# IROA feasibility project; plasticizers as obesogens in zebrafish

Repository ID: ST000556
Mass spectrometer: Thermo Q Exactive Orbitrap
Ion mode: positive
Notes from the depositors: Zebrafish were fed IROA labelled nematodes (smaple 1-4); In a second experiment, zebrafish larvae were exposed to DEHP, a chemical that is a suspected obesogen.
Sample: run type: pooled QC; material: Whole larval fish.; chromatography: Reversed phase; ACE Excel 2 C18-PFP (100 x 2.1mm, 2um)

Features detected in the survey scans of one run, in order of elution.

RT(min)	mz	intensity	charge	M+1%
0.06	151.072	1.8e5	-	-
0.06	125.082	1.6e5	-	-
0.06	86.035	9.4e4	-	-
0.06	140.057	3.3e5	-	-
0.06	155.974	2.9e5	-	-
0.06	246.861	2.4e5	-	-
0.06	137.057	2.2e5	-	-
0.06	121.966	1.9e5	-	-
0.06	87.067	1.2e5	-	-
0.06	116.045	1.2e5	-	-
0.06	122.964	3.5e5	-	-
0.06	338.342	2.4e5	-	-
0.06	197.000	2.0e5	-	-
0.06	85.051	1.7e5	-	-
0.06	143.081	1.6e5	-	-
0.06	120.015	1.6e5	-	-
0.06	119.517	9.8e4	-	-
0.06	87.055	3.8e4	-	-
0.06	108.015	1.6e5	-	-
0.06	104.512	1.6e5	-	-
0.06	125.071	1.4e5	-	-
0.06	165.113	1.4e5	-	-
0.06	130.533	1.3e5	-	-
0.06	86.006	1.0e5	-	-
0.06	209.945	4.3e4	-	-
0.07	205.017	2.6e5	-	-
0.07	92.503	2.4e5	-	-
0.07	113.518	2.2e5	-	-
0.07	132.531	2.1e5	-	-
0.07	119.522	2.1e5	-	-
0.07	185.982	2.0e5	-	-
0.07	138.980	2.0e5	-	-
0.07	142.991	1.9e5	-	-
0.07	70.991	1.6e5	-	-
0.07	213.983	1.6e5	-	-
0.07	88.004	1.2e5	-	-
0.07	96.515	1.0e5	-	-
0.07	170.960	9.0e4	-	-
0.07	302.917	8.4e4	-	-
0.07	97.076	8.0e4	-	-
0.07	330.917	5.6e4	-	-
0.07	133.926	5.1e4	-	-
0.07	300.920	3.6e5	-	-
0.07	78.500	3.4e5	-	-
0.07	259.893	3.4e5	-	-
0.07	114.964	3.3e5	-	-
0.07	96.960	3.2e5	-	-
0.07	234.956	2.6e5	-	-
0.07	201.990	2.5e5	-	-
0.07	188.978	2.4e5	1	14
0.07	100.032	2.4e5	-	-
0.07	193.930	2.3e5	-	-
0.07	86.506	2.2e5	-	-
0.07	145.972	2.1e5	-	-
0.07	226.012	2.1e5	-	-
0.07	79.997	2.0e5	-	-
0.07	160.964	1.8e5	-	-
0.07	136.468	1.7e5	-	-
0.07	91.024	1.6e5	-	-
0.07	92.006	1.4e5	-	-
0.07	72.081	1.4e5	-	-
0.07	130.492	1.3e5	-	-
0.07	95.044	8.6e4	-	-
0.07	137.998	7.2e4	-	-
0.07	103.032	6.1e4	-	-
0.07	70.514	5.9e4	-	-
0.07	192.994	5.7e4	-	-
0.07	196.017	5.7e4	-	-
0.07	73.532	5.4e4	-	-
0.07	208.039	4.3e4	-	-
0.07	130.522	3.0e5	-	-
0.07	147.970	2.2e5	-	-
0.07	143.039	1.9e5	-	-
0.07	164.994	8.6e4	-	-
0.07	116.070	8.0e4	-	-
0.08	149.988	1.5e5	-	-
0.08	156.966	1.5e5	-	-
0.08	169.998	1.3e5	-	-
0.08	129.066	9.7e4	-	-
0.08	128.950	8.5e4	-	-
0.08	125.530	6.4e4	-	-
0.08	86.060	4.5e4	-	-
0.08	108.023	4.4e4	-	-
0.08	211.940	3.9e4	-	-
0.08	392.286	3.7e4	-	-
0.08	202.951	3.7e4	-	-
0.08	119.013	3.0e5	-	-
0.08	195.993	1.5e5	-	-
0.08	126.972	1.4e5	-	-
0.08	167.998	1.3e5	-	-
0.08	75.055	8.3e4	-	-
0.08	173.989	5.8e4	-	-
0.08	149.956	3.8e4	-	-
0.08	208.943	3.8e4	-	-
0.08	210.932	3.7e4	-	-
0.08	121.971	3.5e4	-	-
0.09	223.987	1.2e5	-	-
0.09	184.485	4.6e4	-	-
0.09	218.984	3.7e4	-	-
0.09	134.045	1.0e5	-	-
